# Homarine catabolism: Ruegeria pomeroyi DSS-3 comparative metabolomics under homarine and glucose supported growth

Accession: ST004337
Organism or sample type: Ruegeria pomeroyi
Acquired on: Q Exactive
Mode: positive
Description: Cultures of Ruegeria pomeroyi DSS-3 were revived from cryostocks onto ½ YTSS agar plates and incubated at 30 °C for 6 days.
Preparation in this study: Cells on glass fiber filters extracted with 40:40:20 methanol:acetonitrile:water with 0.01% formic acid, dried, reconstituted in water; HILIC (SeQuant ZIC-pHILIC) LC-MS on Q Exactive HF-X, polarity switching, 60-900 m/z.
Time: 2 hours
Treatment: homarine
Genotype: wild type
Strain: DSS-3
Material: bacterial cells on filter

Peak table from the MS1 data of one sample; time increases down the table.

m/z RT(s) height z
360.324 384 1.8e4 -
124.076 387 1.8e4 -
97.065 392 1.8e4 -
85.077 393 1.1e5 -
88.076 395 1.5e5 -
204.044 396 1.7e4 -
332.162 397 2.5e4 -
396.916 397 1.8e4 -
202.217 400 1.7e4 -
136.022 401 2.5e4 -
128.107 401 1.9e4 -
199.169 403 1.9e4 -
154.059 403 1.7e4 -
128.071 404 2.2e4 -
139.050 405 3.1e4 -
117.066 406 1.8e5 -
89.072 406 1.8e5 -
199.127 406 1.6e5 -
124.087 406 1.4e5 -
137.082 406 1.4e5 -
85.077 406 1.4e5 -
84.056 406 1.2e5 -
114.067 406 1.2e5 -
128.082 406 1.2e5 -
154.098 406 1.1e5 -
113.071 406 1.0e5 -
115.087 406 1.0e5 -
156.077 406 9.7e4 -
88.051 406 9.5e4 -
131.082 406 9.3e4 -
126.066 406 9.0e4 -
151.098 406 8.7e4 -
169.109 406 8.6e4 -
87.092 406 8.6e4 -
145.097 406 8.3e4 -
126.103 406 7.4e4 -
139.098 406 7.3e4 -
127.087 406 7.3e4 -
142.098 406 6.9e4 -
100.051 406 6.6e4 -
100.040 406 6.3e4 -
153.077 406 6.2e4 -
69.046 406 5.8e4 -
152.082 406 5.6e4 -
200.134 406 4.8e4 -
103.051 406 4.7e4 -
130.061 406 4.6e4 -
132.077 406 4.5e4 -
172.108 406 4.1e4 -
168.113 406 4.0e4 -
195.088 406 3.8e4 -
85.040 406 3.6e4 -
156.113 406 3.5e4 -
127.062 406 3.4e4 -
99.092 406 3.2e4 -
157.097 406 2.3e4 -
139.087 406 2.2e4 -
155.082 406 2.0e4 -
122.072 407 1.2e5 -
136.087 407 7.7e4 -
138.066 407 6.0e4 -
149.082 407 4.8e4 -
108.056 407 3.2e4 -
176.093 407 2.9e4 -
96.056 407 2.8e4 -
150.103 407 2.6e4 -
111.067 407 2.4e4 -
148.087 407 2.3e4 -
137.046 408 9.7e4 -
159.028 409 3.2e4 -
139.050 411 3.6e4 -
161.092 413 1.2e5 -
122.060 413 1.6e4 -
122.547 413 1.6e4 -
172.170 415 3.9e4 -
147.081 415 3.3e4 -
151.097 415 2.1e4 -
234.149 416 4.4e4 -
112.062 416 3.9e4 -
120.056 416 1.9e4 -
198.113 416 1.6e4 -
91.095 418 2.6e4 -
120.078 418 2.4e4 -
132.102 419 9.5e4 -
174.113 419 1.7e4 -
209.069 419 1.6e4 -
209.154 420 1.6e4 -
212.033 421 2.3e4 -
275.104 421 1.8e4 -
141.051 421 1.8e4 -
424.363 421 1.6e4 -
204.044 422 2.4e4 -
475.298 422 1.7e4 -
251.223 422 1.7e4 -
303.166 423 5.6e4 -
218.937 423 2.5e4 -
130.050 424 4.1e4 -
148.097 424 2.2e4 -
139.050 425 3.7e4 -
228.232 425 2.3e4 -
89.108 425 2.1e4 -
89.060 426 1.9e4 -
226.211 427 2.0e4 -
383.218 427 1.9e4 -
170.129 427 1.7e4 -
108.058 427 1.6e4 -
119.072 428 7.9e4 -
139.092 428 3.9e4 -
84.045 428 2.8e4 -
217.107 428 2.0e4 -
154.044 428 1.9e4 -
172.133 428 1.9e4 -
148.039 428 1.7e4 -
121.076 428 1.6e4 -
120.091 428 1.8e4 -
189.123 428 1.6e4 -
151.094 429 5.5e4 -
168.066 429 4.4e4 -
210.058 429 1.8e4 -
208.181 429 1.6e4 -
85.052 430 2.7e4 -
164.107 430 1.8e4 -
133.105 431 2.5e4 -
142.086 431 2.4e4 -
195.110 431 2.1e4 -
60.067 431 1.8e4 -
153.066 431 1.7e4 -
148.073 431 1.7e4 -
144.928 432 5.1e4 -
91.055 432 4.2e4 -
179.089 432 2.7e4 -
111.067 432 2.0e4 -
127.050 432 1.8e4 -
65.027 432 1.8e4 -
397.270 432 1.7e4 -
144.066 432 1.7e4 -
215.088 432 1.6e4 -
195.138 432 1.6e4 -
152.101 433 1.4e5 -
118.052 433 6.3e4 -
144.102 433 5.7e4 -
120.078 433 5.4e4 -
159.077 433 2.5e4 -
219.104 433 2.2e4 -
188.128 433 2.0e4 -
143.154 433 2.0e4 -
142.117 433 2.0e4 -
155.118 433 1.8e4 -
140.959 434 3.1e4 -
165.068 434 2.4e4 -
237.196 434 1.7e4 -
60.058 435 1.3e5 -
166.083 435 4.3e4 -
154.044 435 2.2e4 -
423.183 435 2.1e4 -
213.094 435 1.8e4 -
438.379 435 1.7e4 -
76.076 436 3.7e4 -
115.123 436 2.8e4 -
139.095 436 2.5e4 -
128.107 436 1.9e4 -
119.084 436 1.7e4 -
86.130 437 1.5e5 -
206.102 437 6.8e4 -
164.007 437 2.7e4 -
102.034 437 2.5e4 -
85.337 437 2.3e4 -
188.951 437 2.1e4 -
126.159 438 1.0e5 -
172.977 438 8.9e4 -
143.185 438 4.1e4 -
103.956 438 3.2e4 -
152.071 439 1.1e5 -
84.929 439 4.5e4 -
228.084 439 4.3e4 -
153.074 439 4.1e4 -
180.096 439 3.1e4 -
188.032 439 2.2e4 -
286.249 439 2.1e4 -
158.081 440 4.4e4 -
96.081 440 3.6e4 -
193.159 440 2.1e4 -
124.041 440 1.9e4 -
225.207 442 1.2e5 -
180.057 442 8.7e4 -
170.118 442 6.2e4 -
329.280 442 4.6e4 -
85.118 442 4.5e4 -
265.137 442 4.3e4 -
107.967 442 3.4e4 -
352.260 442 3.1e4 -
162.128 442 2.6e4 -
112.076 442 2.6e4 -
202.211 442 3.8e4 -
136.076 442 3.2e4 -
84.056 443 1.9e5 -
113.071 443 1.9e5 -
87.056 443 1.8e5 -
99.056 443 1.6e5 -
103.087 443 1.5e5 -
138.055 443 1.4e5 -
85.077 443 1.3e5 -
127.087 443 1.3e5 -
81.045 443 1.3e5 -
125.083 443 1.2e5 -
145.097 443 1.1e5 -
125.071 443 1.0e5 -
129.066 443 1.0e5 -
138.066 443 9.9e4 -
130.061 443 9.5e4 -
111.092 443 9.1e4 -
268.104 443 7.7e4 -
87.092 443 6.5e4 -
69.045 443 6.3e4 -
103.051 443 5.0e4 -
89.035 443 4.8e4 -
113.046 443 4.7e4 -
100.087 443 4.6e4 -
96.056 443 4.6e4 -
85.052 443 4.0e4 -
176.140 444 5.5e4 -
78.956 444 2.9e4 -
199.181 444 2.7e4 -
202.180 444 2.5e4 -
232.092 445 8.9e4 -
141.001 445 8.3e4 -
158.075 445 7.5e4 -
161.012 445 5.2e4 -
228.092 445 4.8e4 -
119.992 445 3.7e4 -
175.102 446 1.4e5 -
99.025 446 7.9e4 -
99.038 446 7.0e4 -
155.004 447 7.8e4 -
454.383 447 3.1e4 -
138.091 448 9.1e4 -
116.045 448 5.9e4 -
116.107 448 2.7e4 -
107.072 449 1.8e5 -
231.055 449 3.5e4 -
150.058 450 5.9e4 -
97.040 450 5.6e4 -
179.163 450 2.4e4 -
138.047 451 4.8e4 -
134.097 451 3.2e4 -
141.051 451 2.7e4 -
139.050 452 5.1e4 -
154.077 452 3.4e4 -
211.169 452 2.5e4 -
164.057 453 1.8e5 -
90.046 453 5.4e4 -
102.055 453 4.8e4 -
279.159 453 3.6e4 -
60.067 453 3.2e4 -
277.095 453 3.1e4 -
179.049 453 2.6e4 -
186.039 454 1.4e5 -
197.041 454 9.1e4 -
208.170 454 4.3e4 -
198.185 454 3.8e4 -
106.087 455 1.8e5 -
64.030 455 3.6e4 -
193.095 455 7.2e4 -
139.050 455 5.4e4 -
384.359 455 3.5e4 -
187.144 455 3.4e4 -
90.056 455 3.4e4 -
151.087 455 2.3e4 -
239.065 456 1.1e5 -
236.073 456 5.7e4 -
150.965 456 4.9e4 -
177.063 456 4.7e4 -
226.159 456 4.2e4 -
104.968 456 3.3e4 -
185.129 456 2.8e4 -
124.075 456 2.2e4 -
134.102 457 9.3e4 -
86.097 457 8.5e4 -
162.009 457 6.7e4 -
109.076 457 4.6e4 -
172.097 457 4.4e4 -
244.118 457 3.4e4 -
332.163 457 2.7e4 -
119.992 458 1.2e5 -
171.085 458 4.8e4 -
235.913 458 4.4e4 -
356.880 458 4.1e4 -
69.045 458 2.7e4 -
445.165 459 4.7e4 -
60.082 459 4.2e4 -
164.007 459 3.0e4 -
188.032 459 2.8e4 -
76.076 459 2.7e4 -
352.259 459 2.4e4 -
88.076 460 1.8e5 -
165.988 460 1.1e5 -
113.108 460 1.0e5 -
235.081 460 7.6e4 -
181.646 460 6.3e4 -
180.380 460 6.0e4 -
115.948 460 4.6e4 -
136.994 460 4.3e4 -
112.112 460 4.0e4 -
226.809 460 3.8e4 -
103.956 460 2.8e4 -
154.123 460 2.6e4 -
156.077 460 2.4e4 -
64.017 461 1.6e5 -
85.077 461 1.4e5 -
142.080 461 7.1e4 -
400.888 461 5.8e4 -
96.081 461 3.3e4 -
182.048 461 3.3e4 -
78.956 461 3.2e4 -
224.128 461 2.9e4 -
128.082 461 2.6e4 -
105.068 461 1.9e4 -
60.058 462 1.5e5 -
100.937 462 4.4e4 -
160.097 462 2.9e4 -
360.323 462 2.5e4 -
87.064 462 2.2e4 -
119.126 463 1.5e5 -
102.092 463 8.9e4 -
62.983 463 7.1e4 -
222.113 463 5.9e4 -
93.022 463 4.3e4 -
124.041 463 3.8e4 -
148.112 463 2.5e4 -
95.025 464 1.9e5 -
128.954 464 1.8e5 -
190.050 464 6.6e4 -
233.915 464 5.6e4 -
166.050 464 3.6e4 -
243.207 464 3.0e4 -
139.050 465 9.0e4 -
211.170 465 3.2e4 -
158.154 465 2.7e4 -
90.056 466 4.0e4 -
60.058 467 1.2e5 -
278.903 467 7.2e4 -
120.102 467 7.1e4 -
123.742 467 5.1e4 -
212.144 467 3.9e4 -
166.086 467 2.8e4 -
107.967 467 2.7e4 -
277.095 467 2.0e4 -
109.102 468 2.3e4 -
215.088 468 2.1e4 -
189.123 468 1.8e4 -
102.067 468 1.9e5 -
125.082 468 1.8e5 -
138.066 468 1.6e5 -
99.056 468 1.6e5 -
125.071 468 1.5e5 -
113.071 468 1.5e5 -
142.080 468 1.3e5 -
84.056 468 1.3e5 -
85.077 468 1.1e5 -
111.056 468 1.1e5 -
89.072 468 1.1e5 -
111.092 468 1.1e5 -
125.107 468 9.7e4 -
176.093 468 9.5e4 -
141.066 468 8.5e4 -
96.056 468 7.2e4 -
195.088 468 6.4e4 -
127.062 468 6.2e4 -
107.061 468 5.3e4 -
113.046 468 5.0e4 -
115.051 468 4.8e4 -
125.110 468 4.6e4 -
124.126 468 4.5e4 -
111.067 468 4.2e4 -
69.046 468 4.1e4 -
103.051 468 3.8e4 -
124.460 468 3.8e4 -
142.086 468 2.9e4 -
63.081 468 2.1e4 -
62.073 469 8.2e4 -
216.067 469 4.3e4 -
124.076 469 4.2e4 -
250.178 469 3.1e4 -
400.244 469 2.5e4 -
72.045 469 2.2e4 -
193.134 469 2.1e4 -
307.044 470 6.6e4 -
134.097 470 2.9e4 -
212.033 470 2.3e4 -
110.060 470 2.3e4 -
208.133 471 3.8e4 -
199.127 471 2.5e4 -
133.072 471 2.4e4 -
295.058 471 2.2e4 -
226.808 471 1.9e4 -
226.211 471 1.9e4 -
155.054 472 1.1e5 -
139.123 472 5.7e4 -
332.097 472 4.4e4 -
218.937 472 3.3e4 -
